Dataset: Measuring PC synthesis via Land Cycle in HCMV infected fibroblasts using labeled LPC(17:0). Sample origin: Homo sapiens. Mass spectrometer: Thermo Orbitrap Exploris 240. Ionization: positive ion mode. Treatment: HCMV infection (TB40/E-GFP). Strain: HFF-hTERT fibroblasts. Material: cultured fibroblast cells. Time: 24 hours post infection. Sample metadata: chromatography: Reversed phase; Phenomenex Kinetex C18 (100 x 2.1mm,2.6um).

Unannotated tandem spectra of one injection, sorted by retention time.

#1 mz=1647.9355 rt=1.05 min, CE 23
<pre>
[196.5629,100.00]
[198.9392,85.06]
[199.9127,92.33]
[245.6039,91.65]
[1422.3792,96.04]
</pre>

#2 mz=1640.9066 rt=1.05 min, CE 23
<pre>
[187.1494,84.77]
[367.2849,81.49]
[383.2442,82.42]
[705.0686,87.89]
[983.4359,86.28]
[1504.2328,100.00]
</pre>

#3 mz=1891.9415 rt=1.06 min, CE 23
<pre>
[185.5738,93.51]
[204.7504,77.34]
[291.0479,100.00]
[363.1495,80.18]
[768.1408,71.97]
[804.2961,78.56]
[1337.6426,77.83]
[1510.5394,83.45]
</pre>

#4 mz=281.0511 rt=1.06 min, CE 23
<pre>
[72.0356,33.64]
[75.8802,34.20]
[281.0511,100.00]
</pre>

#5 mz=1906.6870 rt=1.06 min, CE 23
<pre>
[176.4896,86.72]
[199.0419,79.83]
[199.9773,73.44]
[212.4447,81.79]
[216.4222,81.01]
[241.5211,89.50]
[267.6033,81.93]
[1034.1663,100.00]
</pre>

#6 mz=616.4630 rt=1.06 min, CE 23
<pre>
[168.2004,79.79]
[228.9424,99.85]
[282.8707,82.03]
[296.6960,84.91]
[410.4874,100.00]
[441.1373,85.64]
[450.8640,86.38]
[457.2260,81.35]
[511.8998,90.92]
</pre>

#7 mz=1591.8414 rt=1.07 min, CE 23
<pre>
[159.3255,75.54]
[462.9482,84.03]
[826.0553,100.00]
[1106.2281,77.98]
[1322.3209,83.40]
</pre>

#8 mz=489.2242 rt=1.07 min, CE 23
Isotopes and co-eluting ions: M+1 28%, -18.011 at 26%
<pre>
[72.8014,7.14]
[81.8373,7.78]
[86.1693,7.20]
[164.7359,8.62]
[172.6219,7.14]
[202.0656,12.92]
[246.3935,7.23]
[418.9977,12.09]
[438.5427,7.22]
[489.2246,100.00]
</pre>

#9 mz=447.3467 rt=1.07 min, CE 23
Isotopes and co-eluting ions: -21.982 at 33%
<pre>
[65.9500,83.89]
[76.0914,75.78]
[79.0619,81.79]
[88.0786,85.60]
[203.8164,84.62]
[356.2413,81.88]
[429.1454,100.00]
</pre>

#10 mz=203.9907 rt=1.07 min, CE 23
<pre>
[49.9772,15.64]
[142.8630,13.35]
[203.9908,100.00]
</pre>

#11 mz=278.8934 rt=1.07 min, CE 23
<pre>
[52.0474,93.93]
[93.0054,81.91]
[101.0861,100.00]
[113.9116,87.46]
[125.9622,88.07]
[181.2148,86.97]
[212.1642,95.07]
</pre>

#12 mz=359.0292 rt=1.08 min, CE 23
<pre>
[57.9598,84.66]
[96.0359,100.00]
[119.0402,82.63]
[167.0031,81.46]
[206.7686,77.98]
[279.7102,83.27]
[311.1046,86.17]
</pre>

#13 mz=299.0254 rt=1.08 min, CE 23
<pre>
[63.9001,82.06]
[94.9652,81.10]
[159.0073,78.04]
[200.8155,74.78]
[225.1263,100.00]
</pre>

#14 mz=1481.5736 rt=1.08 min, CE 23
<pre>
[215.2175,76.86]
[225.0600,73.24]
[368.2252,73.00]
[403.3830,81.49]
[749.3821,71.09]
[858.7943,80.71]
[1093.0964,80.32]
[1229.8146,100.00]
</pre>

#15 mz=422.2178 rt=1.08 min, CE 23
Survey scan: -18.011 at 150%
<pre>
[51.9433,86.62]
[55.9699,87.50]
[74.9937,82.57]
[217.7474,100.00]
[293.3578,95.12]
[314.2464,81.54]
</pre>

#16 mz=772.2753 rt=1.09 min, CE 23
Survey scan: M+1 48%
<pre>
[80.9480,89.75]
[221.2240,73.29]
[281.1055,77.88]
[337.9325,71.09]
[650.0460,100.00]
[669.6606,79.20]
</pre>

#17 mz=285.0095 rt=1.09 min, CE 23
<pre>
[60.9247,100.00]
[69.0585,86.30]
[79.1133,95.71]
</pre>

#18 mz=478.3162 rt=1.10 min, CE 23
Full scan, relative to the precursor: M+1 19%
<pre>
[62.2881,100.00]
[77.4575,83.54]
[110.1841,91.06]
[133.7181,87.40]
[139.3266,84.08]
[142.6611,87.60]
[148.6974,88.09]
[184.6045,96.24]
[197.1867,91.26]
[469.7569,89.45]
</pre>

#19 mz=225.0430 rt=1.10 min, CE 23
<pre>
[50.0335,24.22]
[75.0350,24.35]
[97.8955,26.42]
[142.0034,29.08]
[145.1666,28.25]
[191.9809,27.69]
[225.0431,100.00]
</pre>

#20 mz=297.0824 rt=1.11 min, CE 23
<pre>
[53.1924,86.33]
[59.5505,80.91]
[63.5674,89.18]
[68.7604,88.93]
[98.4825,92.28]
[143.4238,100.00]
[152.6513,83.52]
[224.0339,81.29]
</pre>

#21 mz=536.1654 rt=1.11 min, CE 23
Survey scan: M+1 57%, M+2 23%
<pre>
[82.0630,18.08]
[86.0056,15.73]
[281.0511,20.70]
[299.0613,100.00]
[415.0384,47.58]
[503.1073,32.08]
</pre>

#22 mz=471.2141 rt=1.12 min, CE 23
<pre>
[50.9116,18.86]
[61.9803,20.09]
[70.9814,18.66]
[133.8386,20.37]
[187.8072,18.76]
[256.9991,21.20]
[397.7387,21.36]
[471.2144,100.00]
</pre>

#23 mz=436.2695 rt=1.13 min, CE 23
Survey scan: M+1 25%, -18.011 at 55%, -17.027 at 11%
<pre>
[97.5699,91.50]
[115.2695,80.71]
[141.8678,86.91]
[186.4780,75.10]
[187.9375,94.38]
[217.7190,100.00]
</pre>

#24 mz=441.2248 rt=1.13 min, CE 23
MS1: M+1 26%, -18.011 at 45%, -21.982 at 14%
<pre>
[66.9824,4.82]
[145.8470,4.15]
[174.0478,4.75]
[441.2244,100.00]
</pre>

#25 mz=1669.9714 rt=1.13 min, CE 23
<pre>
[227.1147,80.62]
[412.5834,82.91]
[441.0565,84.96]
[737.3840,85.94]
[838.3105,100.00]
[936.5248,94.29]
</pre>

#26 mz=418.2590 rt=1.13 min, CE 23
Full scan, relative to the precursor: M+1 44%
<pre>
[56.9811,86.72]
[57.0556,91.60]
[111.9794,100.00]
[127.9605,94.97]
</pre>

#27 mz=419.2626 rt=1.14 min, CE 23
<pre>
[51.9179,87.35]
[60.8596,92.43]
[90.9764,92.82]
[94.4023,98.54]
[118.3614,85.79]
[130.5915,100.00]
[236.1896,85.64]
</pre>

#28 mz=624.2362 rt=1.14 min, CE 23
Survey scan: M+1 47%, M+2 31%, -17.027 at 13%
<pre>
[194.1640,80.13]
[202.0892,63.13]
[239.0951,100.00]
[369.1211,84.47]
[618.7899,87.99]
[622.4100,96.63]
</pre>

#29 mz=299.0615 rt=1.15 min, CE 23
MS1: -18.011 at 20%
<pre>
[55.9676,59.21]
[114.1255,49.91]
[299.0620,100.00]
</pre>

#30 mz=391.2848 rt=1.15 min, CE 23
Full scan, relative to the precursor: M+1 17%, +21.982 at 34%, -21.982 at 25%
<pre>
[116.8917,59.86]
[175.9743,60.16]
[202.0657,100.00]
[231.0426,57.67]
[238.2622,52.83]
[305.8888,58.35]
</pre>

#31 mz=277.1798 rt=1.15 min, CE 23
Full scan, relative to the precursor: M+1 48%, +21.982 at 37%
<pre>
[57.0238,6.56]
[80.0588,7.39]
[161.8534,6.63]
[207.7699,6.71]
[210.8107,6.92]
[241.7895,6.52]
[260.1942,6.95]
[277.1796,100.00]
</pre>

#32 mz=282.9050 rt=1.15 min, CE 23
<pre>
[200.8138,52.61]
[202.0656,100.00]
</pre>

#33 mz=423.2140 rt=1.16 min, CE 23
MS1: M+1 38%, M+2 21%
<pre>
[51.0169,7.43]
[164.0296,7.61]
[195.8771,7.57]
[242.8016,7.33]
[330.9067,7.42]
[423.2139,100.00]
</pre>

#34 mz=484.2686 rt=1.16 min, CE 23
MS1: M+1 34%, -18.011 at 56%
<pre>
[56.9963,71.88]
[84.9398,67.53]
[165.1235,60.84]
[200.0452,64.55]
[413.3292,74.46]
[427.1625,66.16]
[443.8057,67.68]
[460.5487,74.61]
[484.2727,100.00]
</pre>

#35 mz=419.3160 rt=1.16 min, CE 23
<pre>
[88.0492,75.93]
[102.9378,87.40]
[114.8824,79.64]
[227.7828,90.43]
[237.7459,100.00]
</pre>

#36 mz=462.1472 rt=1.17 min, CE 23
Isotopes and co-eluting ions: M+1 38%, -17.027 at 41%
<pre>
[88.9779,100.00]
[117.1182,76.37]
[120.0347,85.50]
[167.9515,73.24]
[249.2796,78.61]
[274.9548,68.90]
[294.9526,76.81]
[354.8046,73.00]
[449.4478,77.98]
</pre>

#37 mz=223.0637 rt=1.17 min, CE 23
<pre>
[60.7747,12.07]
[86.7112,12.72]
[100.3551,13.60]
[104.7366,13.54]
[213.1077,14.87]
[223.0637,100.00]
</pre>

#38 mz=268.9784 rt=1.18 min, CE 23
<pre>
[54.7828,100.00]
[56.5119,93.60]
[58.5599,85.60]
[78.3933,82.76]
[85.8953,84.77]
[93.3114,92.92]
[200.5231,94.58]
[205.8117,88.28]
</pre>

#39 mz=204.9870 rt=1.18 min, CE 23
<pre>
[59.9050,8.84]
[68.9834,9.30]
[88.9781,13.18]
[121.8782,9.81]
[131.0208,9.53]
[139.9912,11.21]
[184.1224,10.17]
[204.9869,100.00]
</pre>

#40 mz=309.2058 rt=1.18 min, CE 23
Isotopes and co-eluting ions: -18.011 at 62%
<pre>
[71.9789,83.89]
[88.9780,94.19]
[107.8689,83.50]
[148.9017,100.00]
[152.1654,85.94]
[237.9166,90.62]
[269.0622,86.52]
</pre>

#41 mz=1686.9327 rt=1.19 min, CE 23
<pre>
[210.6258,97.56]
[429.2256,90.67]
[498.0638,89.79]
[1328.1395,100.00]
</pre>

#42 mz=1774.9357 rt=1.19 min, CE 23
<pre>
[263.1104,75.20]
[346.5451,91.46]
[353.0777,75.73]
[429.4170,79.44]
[452.2980,74.85]
[526.9899,85.35]
[821.4673,74.51]
[865.1406,81.98]
[1036.8804,100.00]
[1113.5989,78.22]
</pre>

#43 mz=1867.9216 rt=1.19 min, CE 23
<pre>
[169.6935,77.78]
[178.5588,77.83]
[534.6871,92.92]
[607.3823,75.10]
[1489.7993,92.68]
[1629.8257,100.00]
</pre>

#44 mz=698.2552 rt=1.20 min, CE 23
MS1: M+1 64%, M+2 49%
<pre>
[88.9776,37.26]
[91.9759,38.70]
[160.1510,33.94]
[239.0951,84.47]
[295.1032,100.00]
[369.1221,66.70]
[651.5535,41.53]
</pre>

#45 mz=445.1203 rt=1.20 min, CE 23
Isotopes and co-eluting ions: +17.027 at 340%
<pre>
[51.9285,58.01]
[51.9315,58.89]
[81.9026,59.38]
[93.0668,60.11]
[103.0142,57.67]
[257.8604,66.06]
[340.8684,58.40]
[341.0187,62.84]
[359.0285,100.00]
[384.6851,60.60]
</pre>

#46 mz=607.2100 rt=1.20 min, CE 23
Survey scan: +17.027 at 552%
<pre>
[81.9521,88.13]
[99.0169,82.03]
[107.0086,76.22]
[203.0705,72.95]
[269.3217,91.75]
[278.8303,78.22]
[471.1822,79.83]
[472.4932,80.86]
[508.5110,90.38]
[523.0046,100.00]
</pre>

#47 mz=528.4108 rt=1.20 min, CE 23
<pre>
[119.0218,91.80]
[188.1688,100.00]
[449.1286,89.16]
[486.4601,94.24]
[524.0521,90.53]
</pre>

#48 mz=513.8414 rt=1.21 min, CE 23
<pre>
[61.7078,85.11]
[63.0268,87.45]
[82.7705,85.50]
[92.7003,77.69]
[110.6224,92.33]
[149.6211,100.00]
[152.3754,79.49]
[193.0862,84.38]
[384.2814,94.92]
</pre>

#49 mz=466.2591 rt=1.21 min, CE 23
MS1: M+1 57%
<pre>
[60.0175,83.20]
[129.1089,86.72]
[227.0494,83.25]
[229.2212,89.75]
[230.9645,100.00]
</pre>

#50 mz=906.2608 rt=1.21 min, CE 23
<pre>
[107.9664,64.84]
[235.2765,42.38]
[321.7523,46.07]
[339.3616,52.69]
[340.2415,44.46]
[355.0716,97.66]
[429.0895,100.00]
[854.6108,49.85]
</pre>

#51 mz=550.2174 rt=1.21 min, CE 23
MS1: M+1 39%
<pre>
[128.9586,88.77]
[152.8028,95.65]
[300.1529,95.61]
[324.3313,92.43]
[482.4969,93.26]
[488.4761,100.00]
</pre>

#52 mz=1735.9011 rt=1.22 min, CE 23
<pre>
[253.8192,94.78]
[795.9323,95.75]
[886.3354,89.21]
[1145.0616,82.32]
[1180.4789,92.48]
[1285.2218,86.62]
[1543.9056,100.00]
</pre>

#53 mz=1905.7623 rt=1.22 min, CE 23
<pre>
[422.7443,86.57]
[1871.9550,100.00]
</pre>

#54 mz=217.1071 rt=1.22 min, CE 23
<pre>
[58.9786,20.91]
[61.9967,25.46]
[108.9390,20.35]
[136.9514,19.54]
[155.0700,30.40]
[199.0957,21.73]
[217.1069,100.00]
</pre>

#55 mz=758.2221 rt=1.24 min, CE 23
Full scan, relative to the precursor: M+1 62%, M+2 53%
<pre>
[149.0451,13.78]
[221.0850,14.95]
[239.0947,22.81]
[281.0511,37.30]
[299.0617,100.00]
[355.0703,44.02]
[359.0286,40.19]
[415.0362,42.72]
[429.0886,71.19]
[503.1074,59.86]
</pre>

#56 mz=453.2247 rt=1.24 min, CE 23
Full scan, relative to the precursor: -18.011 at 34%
<pre>
[52.9847,29.37]
[103.0751,26.44]
[131.0227,28.44]
[149.8869,32.96]
[220.9295,25.27]
[251.0896,26.68]
[300.0287,30.62]
[363.7899,32.54]
[406.3563,31.15]
[453.2231,100.00]
</pre>

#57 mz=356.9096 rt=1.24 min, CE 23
<pre>
[56.9155,49.66]
[73.0468,74.25]
[201.0696,51.83]
[234.0296,51.19]
[285.0094,64.57]
[287.0068,100.00]
</pre>

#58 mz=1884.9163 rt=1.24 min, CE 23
<pre>
[228.9375,99.76]
[311.4758,100.00]
[350.3328,90.48]
[435.5044,88.09]
[534.9937,87.70]
[570.5971,94.87]
[588.1265,84.18]
[1518.7286,99.90]
</pre>

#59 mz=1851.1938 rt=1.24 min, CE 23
<pre>
[159.2298,87.84]
[178.8926,88.67]
[518.5922,93.95]
[646.0520,100.00]
[648.8419,81.20]
[650.3828,80.62]
[904.8832,87.35]
[930.1118,89.16]
[1223.6002,92.72]
[1338.9628,84.91]
</pre>

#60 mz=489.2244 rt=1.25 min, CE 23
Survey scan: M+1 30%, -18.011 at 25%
<pre>
[57.9204,6.84]
[64.9037,8.40]
[82.9534,9.70]
[121.0553,9.00]
[202.0656,12.07]
[234.9023,8.44]
[303.0365,7.06]
[344.2720,7.96]
[456.0543,7.82]
[489.2251,100.00]
</pre>

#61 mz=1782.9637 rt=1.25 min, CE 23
<pre>
[181.2415,58.59]
[187.7626,59.67]
[202.0656,100.00]
[213.9873,61.87]
[267.1701,58.30]
[534.6913,66.75]
[847.7222,64.79]
[1667.2092,74.76]
</pre>

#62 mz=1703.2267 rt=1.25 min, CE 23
<pre>
[211.5592,70.07]
[215.4577,87.94]
[256.2433,81.10]
[315.1902,81.10]
[706.5648,76.86]
[754.2300,100.00]
[1227.7535,83.01]
[1342.6434,80.81]
[1362.7212,92.43]
[1666.9615,77.54]
</pre>

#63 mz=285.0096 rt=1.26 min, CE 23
<pre>
[138.0574,97.62]
[207.1418,98.34]
[221.0622,100.00]
[265.7729,94.85]
[269.0462,92.63]
</pre>

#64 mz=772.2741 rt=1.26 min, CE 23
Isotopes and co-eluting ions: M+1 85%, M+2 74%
<pre>
[80.9478,100.00]
[100.1249,57.37]
[239.0945,60.16]
[283.1568,53.27]
[298.0568,56.01]
[341.0535,58.54]
[403.3770,60.89]
[453.7368,72.27]
[516.1746,54.05]
</pre>

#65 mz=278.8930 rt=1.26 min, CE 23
<pre>
[70.9184,98.61]
[141.0869,100.00]
[258.7394,98.52]
</pre>

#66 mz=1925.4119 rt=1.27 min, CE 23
<pre>
[215.3602,86.28]
[218.9039,89.16]
[239.3415,83.94]
[281.5905,88.18]
[354.3682,96.39]
[418.0500,100.00]
[465.9831,85.21]
[476.9461,80.66]
[1163.8262,83.69]
[1416.1329,92.92]
</pre>

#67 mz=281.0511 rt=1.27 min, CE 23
<pre>
[88.8823,43.36]
[134.1146,47.44]
[168.0903,41.77]
[229.9358,48.02]
[281.0515,100.00]
</pre>

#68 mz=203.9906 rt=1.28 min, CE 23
<pre>
[130.0867,15.14]
[196.1985,19.76]
[203.9907,100.00]
</pre>

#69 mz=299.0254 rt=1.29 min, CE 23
<pre>
[93.0359,89.58]
[130.1304,77.92]
[248.9846,100.00]
</pre>

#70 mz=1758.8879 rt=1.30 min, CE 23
<pre>
[160.3871,75.44]
[161.9625,78.52]
[189.0758,77.25]
[318.1139,77.29]
[443.7036,73.14]
[892.5826,87.40]
[1384.9377,100.00]
[1507.9364,89.94]
[1604.2701,82.03]
[1683.7501,81.25]
</pre>

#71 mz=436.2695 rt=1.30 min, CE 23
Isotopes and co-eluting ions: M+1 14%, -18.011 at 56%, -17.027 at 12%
<pre>
[114.9149,79.35]
[147.8827,76.42]
[231.8072,100.00]
[274.2588,77.20]
</pre>

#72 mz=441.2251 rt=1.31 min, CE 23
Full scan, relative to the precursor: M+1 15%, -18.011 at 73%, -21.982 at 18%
<pre>
[209.9603,5.71]
[247.2735,4.91]
[250.8559,4.35]
[270.2987,4.06]
[292.7230,4.16]
[441.2245,100.00]
</pre>

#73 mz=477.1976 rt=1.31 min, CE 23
<pre>
[87.9818,100.00]
[155.1131,96.48]
[160.9756,86.33]
[293.1020,92.14]
</pre>

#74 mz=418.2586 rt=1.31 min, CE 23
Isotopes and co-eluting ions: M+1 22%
<pre>
[87.9027,90.67]
[135.1514,88.28]
[161.1203,93.31]
[266.0137,100.00]
</pre>

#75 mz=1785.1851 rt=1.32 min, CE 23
<pre>
[155.4796,58.15]
[191.7977,60.64]
[202.0886,100.00]
[212.2758,55.42]
[342.6437,61.72]
[645.1223,64.75]
[696.5844,61.87]
[861.9862,68.90]
[1701.6622,84.72]
</pre>

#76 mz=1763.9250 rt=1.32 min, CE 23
<pre>
[185.4424,78.47]
[205.4343,88.28]
[225.2849,78.47]
[243.4712,96.63]
[440.4741,89.06]
[581.1956,100.00]
[634.4434,88.87]
</pre>

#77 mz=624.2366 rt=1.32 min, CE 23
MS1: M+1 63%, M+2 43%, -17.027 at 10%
<pre>
[91.9960,70.31]
[116.9792,87.84]
[464.0553,100.00]
[470.8830,89.45]
</pre>

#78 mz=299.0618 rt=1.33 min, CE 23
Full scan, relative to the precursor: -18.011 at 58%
<pre>
[83.9485,67.71]
[158.0832,65.94]
[166.0879,73.48]
[299.0620,100.00]
</pre>

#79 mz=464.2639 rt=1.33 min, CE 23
<pre>
[58.4289,80.57]
[59.2953,84.28]
[63.8215,76.66]
[66.3422,100.00]
[66.5521,73.39]
[85.9407,82.96]
[118.7562,95.21]
[124.5661,98.97]
[168.1543,86.04]
[440.5899,99.90]
</pre>

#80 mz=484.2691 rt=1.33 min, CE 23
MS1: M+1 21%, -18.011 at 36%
<pre>
[52.9961,29.54]
[54.9280,29.74]
[77.0324,30.91]
[98.9989,35.30]
[113.8541,40.72]
[302.2715,32.13]
[307.0637,33.11]
[469.3535,33.94]
[484.2762,100.00]
</pre>

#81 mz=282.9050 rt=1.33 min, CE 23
<pre>
[53.2045,96.02]
[55.6973,98.43]
[65.1025,95.11]
[70.8343,92.63]
[71.3543,100.00]
[72.4354,89.15]
[104.2580,92.87]
[105.2120,86.58]
[179.0479,90.31]
</pre>

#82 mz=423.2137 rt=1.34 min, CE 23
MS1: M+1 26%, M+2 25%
<pre>
[73.0098,7.33]
[89.9858,7.71]
[295.0371,7.24]
[372.4034,7.90]
[412.8723,8.79]
[423.2139,100.00]
</pre>

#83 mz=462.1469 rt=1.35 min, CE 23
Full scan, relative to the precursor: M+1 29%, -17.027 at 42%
<pre>
[95.5318,93.55]
[108.3177,91.16]
[117.4024,96.58]
[141.7011,93.70]
[158.4803,95.02]
[235.7113,98.78]
[356.6002,100.00]
</pre>

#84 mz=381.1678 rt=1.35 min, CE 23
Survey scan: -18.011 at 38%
<pre>
[94.8801,7.26]
[330.9493,6.21]
[330.9937,6.92]
[381.1672,100.00]
</pre>

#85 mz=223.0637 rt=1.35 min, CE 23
<pre>
[87.9133,13.49]
[186.0968,15.14]
[206.8602,15.72]
[219.1449,13.62]
[223.0639,100.00]
</pre>

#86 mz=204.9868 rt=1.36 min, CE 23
<pre>
[49.0681,12.61]
[80.8726,12.41]
[88.9782,20.26]
[174.2079,12.18]
[193.2182,12.69]
[201.0726,13.82]
[202.0656,22.04]
[204.9864,100.00]
</pre>

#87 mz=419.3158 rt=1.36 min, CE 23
<pre>
[58.1372,88.92]
[58.3438,93.95]
[63.2211,88.77]
[66.0087,93.70]
[109.4347,91.60]
[138.4964,98.97]
[196.5864,91.26]
[198.3346,94.78]
[224.5438,100.00]
[277.5678,97.90]
</pre>

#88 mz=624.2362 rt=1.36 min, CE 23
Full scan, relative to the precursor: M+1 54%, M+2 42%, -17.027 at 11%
<pre>
[67.9202,82.71]
[77.8790,100.00]
[130.1613,91.26]
[175.9996,77.44]
[191.0583,83.98]
[610.7381,92.97]
</pre>

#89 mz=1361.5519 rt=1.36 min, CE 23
<pre>
[180.7805,92.19]
[188.1661,79.54]
[189.9832,78.91]
[505.4537,83.59]
[507.8643,85.89]
[694.1009,100.00]
[741.1567,90.23]
</pre>

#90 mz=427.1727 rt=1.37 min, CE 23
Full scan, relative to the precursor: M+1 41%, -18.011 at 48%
<pre>
[231.2449,15.94]
[295.9952,15.98]
[312.1581,18.19]
[427.1724,100.00]
</pre>

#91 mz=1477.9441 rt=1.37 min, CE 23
<pre>
[162.9456,76.56]
[204.2331,98.14]
[231.2029,73.54]
[289.3470,92.19]
[318.1539,78.61]
[493.9646,85.99]
[548.6125,76.86]
[611.4736,78.03]
[1209.6357,92.19]
[1277.8887,100.00]
</pre>

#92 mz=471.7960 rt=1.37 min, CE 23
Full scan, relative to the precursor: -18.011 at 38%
<pre>
[58.0848,84.49]
[94.8620,89.75]
[136.1266,89.62]
[221.9370,87.66]
[280.3341,83.07]
[354.6594,90.69]
[374.8726,100.00]
[385.2569,80.66]
</pre>

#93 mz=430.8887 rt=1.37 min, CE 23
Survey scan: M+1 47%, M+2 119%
<pre>
[87.9728,26.20]
[88.9775,28.05]
[178.1936,29.30]
[254.1193,26.68]
[319.1066,27.51]
[361.0259,100.00]
[383.3950,28.17]
</pre>

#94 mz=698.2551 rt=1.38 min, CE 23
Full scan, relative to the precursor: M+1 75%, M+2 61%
<pre>
[85.0443,44.19]
[220.1766,42.41]
[239.0949,100.00]
[295.1029,96.04]
[633.2076,42.43]
</pre>

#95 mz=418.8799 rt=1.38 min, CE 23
<pre>
[52.8891,89.75]
[56.7184,75.68]
[71.9231,100.00]
[76.1280,77.29]
[106.3299,77.73]
[115.4978,87.11]
[172.4180,79.39]
[206.6382,90.19]
[271.4091,85.01]
[299.5802,76.95]
</pre>

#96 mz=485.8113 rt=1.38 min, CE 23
<pre>
[86.9724,85.64]
[96.0901,93.75]
[113.9947,92.87]
[124.1362,100.00]
</pre>

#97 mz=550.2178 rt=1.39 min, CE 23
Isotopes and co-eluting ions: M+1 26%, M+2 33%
<pre>
[60.9044,82.91]
[61.0662,88.92]
[70.0418,78.66]
[190.0554,100.00]
[246.2339,98.19]
</pre>

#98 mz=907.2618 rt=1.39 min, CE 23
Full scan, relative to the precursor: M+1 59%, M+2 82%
<pre>
[152.0387,99.95]
[272.9457,93.60]
[290.9129,93.80]
[583.3544,100.00]
[711.7713,95.46]
</pre>

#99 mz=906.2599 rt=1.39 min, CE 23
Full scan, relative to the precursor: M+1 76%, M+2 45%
<pre>
[107.9669,49.17]
[355.0702,74.12]
[394.8971,42.14]
[429.0885,100.00]
[445.0891,54.00]
[632.3867,49.54]
</pre>

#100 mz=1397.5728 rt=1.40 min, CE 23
<pre>
[246.9869,86.91]
[249.2806,100.00]
[618.0712,88.43]
[973.0762,89.36]
</pre>

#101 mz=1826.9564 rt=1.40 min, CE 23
<pre>
[212.8611,93.26]
[371.3890,78.03]
[390.8821,96.14]
[479.8338,93.99]
[566.1352,99.95]
[677.1443,94.43]
[1223.0010,100.00]
</pre>

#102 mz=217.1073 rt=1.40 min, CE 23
<pre>
[70.9964,15.03]
[80.9480,23.90]
[145.1874,16.65]
[155.0706,36.30]
[174.1528,15.21]
[206.9223,15.65]
[217.1065,100.00]
</pre>

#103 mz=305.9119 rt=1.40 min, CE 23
<pre>
[52.3567,85.55]
[52.7570,84.91]
[55.3208,84.08]
[57.4867,86.28]
[60.0940,100.00]
[106.3917,91.02]
[110.7315,85.84]
[150.9972,90.92]
[201.2907,93.41]
[219.4340,98.49]
</pre>

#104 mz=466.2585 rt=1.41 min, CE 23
<pre>
[98.1208,83.11]
[233.7930,84.91]
[270.7184,78.71]
[285.0997,100.00]
</pre>

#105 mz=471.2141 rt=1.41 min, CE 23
<pre>
[64.0688,35.72]
[65.8873,30.81]
[71.9761,27.93]
[379.1822,34.01]
[432.0847,32.40]
[471.2146,100.00]
</pre>

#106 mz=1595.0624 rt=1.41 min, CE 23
<pre>
[163.7590,90.82]
[170.9299,100.00]
[184.8525,90.28]
[185.2225,90.62]
[254.4988,84.28]
[350.8650,79.30]
[798.9052,93.41]
[828.8079,84.28]
</pre>

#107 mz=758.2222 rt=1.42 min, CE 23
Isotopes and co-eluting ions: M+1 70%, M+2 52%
<pre>
[221.0845,13.76]
[225.0425,10.54]
[239.0952,17.92]
[281.0511,24.61]
[299.0617,100.00]
[355.0695,43.70]
[359.0280,30.59]
[415.0365,36.50]
[429.0889,53.37]
[503.1075,50.24]
</pre>

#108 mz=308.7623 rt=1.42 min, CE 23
<pre>
[64.0373,19.63]
[80.9478,100.00]
[82.9008,23.73]
[82.9449,30.64]
[153.1225,20.25]
[164.9885,19.24]
[167.9966,24.29]
</pre>

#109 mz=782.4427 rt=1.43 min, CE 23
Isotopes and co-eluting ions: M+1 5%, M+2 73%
<pre>
[372.7386,30.10]
[430.6967,87.89]
[432.6934,100.00]
[488.6552,49.44]
[490.6525,89.06]
[546.6143,30.96]
[548.6104,85.40]
[550.6078,48.12]
[606.5682,33.33]
[608.5656,29.86]
</pre>

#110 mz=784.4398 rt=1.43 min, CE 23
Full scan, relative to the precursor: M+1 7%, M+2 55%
<pre>
[256.8206,37.55]
[258.8176,26.29]
[374.7352,34.52]
[430.6970,52.00]
[432.6934,100.00]
[434.6905,75.88]
[490.6528,67.19]
[548.6102,49.12]
[550.6077,90.09]
[608.5660,39.62]
</pre>

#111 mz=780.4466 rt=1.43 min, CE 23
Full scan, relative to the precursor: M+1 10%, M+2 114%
<pre>
[254.8237,22.62]
[372.7382,33.25]
[428.7003,31.88]
[430.6966,100.00]
[432.6936,55.32]
[488.6555,71.44]
[490.6521,43.73]
[546.6140,56.30]
[548.6109,63.53]
[606.5690,36.89]
</pre>

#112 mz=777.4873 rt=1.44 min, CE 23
<pre>
[82.9448,38.31]
[147.8403,32.15]
[254.8237,34.57]
[322.7577,32.45]
[372.7391,56.25]
[428.7013,55.18]
[430.6972,100.00]
[488.6555,93.41]
[546.6132,80.81]
[712.7463,31.18]
</pre>

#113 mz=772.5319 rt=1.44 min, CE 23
<pre>
[80.9480,84.67]
[105.8732,67.14]
[110.0152,72.02]
[117.0435,69.63]
[124.8557,70.80]
[191.0027,70.90]
[267.0842,69.78]
[369.1220,100.00]
[744.1610,69.63]
[768.3931,66.11]
</pre>

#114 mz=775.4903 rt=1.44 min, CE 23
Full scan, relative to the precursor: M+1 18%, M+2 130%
<pre>
[92.9251,50.20]
[131.8235,52.29]
[426.6763,57.71]
[428.6992,96.78]
[486.6602,100.00]
[679.6547,50.73]
</pre>

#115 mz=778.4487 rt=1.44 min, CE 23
<pre>
[254.8243,23.17]
[370.7412,28.76]
[372.7371,26.27]
[428.7001,80.03]
[430.6967,100.00]
[486.6599,35.35]
[488.6551,82.91]
[544.6172,34.30]
[546.6145,71.39]
[604.5727,40.01]
</pre>

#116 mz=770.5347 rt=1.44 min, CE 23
<pre>
[160.0983,80.42]
[230.8667,100.00]
[313.8343,75.83]
[481.2721,89.31]
[571.6721,76.07]
</pre>

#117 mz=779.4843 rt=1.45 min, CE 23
<pre>
[254.8242,49.63]
[372.7381,39.18]
[428.7016,44.04]
[430.6951,100.00]
[432.6939,50.29]
[488.6547,72.95]
[490.6536,60.89]
[546.6141,62.94]
[548.6107,76.81]
[606.5717,35.55]
</pre>

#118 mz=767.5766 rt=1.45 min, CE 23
<pre>
[88.8876,87.06]
[133.1575,99.66]
[253.1665,86.52]
[273.0546,87.21]
[416.2943,98.73]
[438.1837,81.74]
[445.8119,100.00]
[445.9956,82.37]
[707.7052,87.74]
</pre>
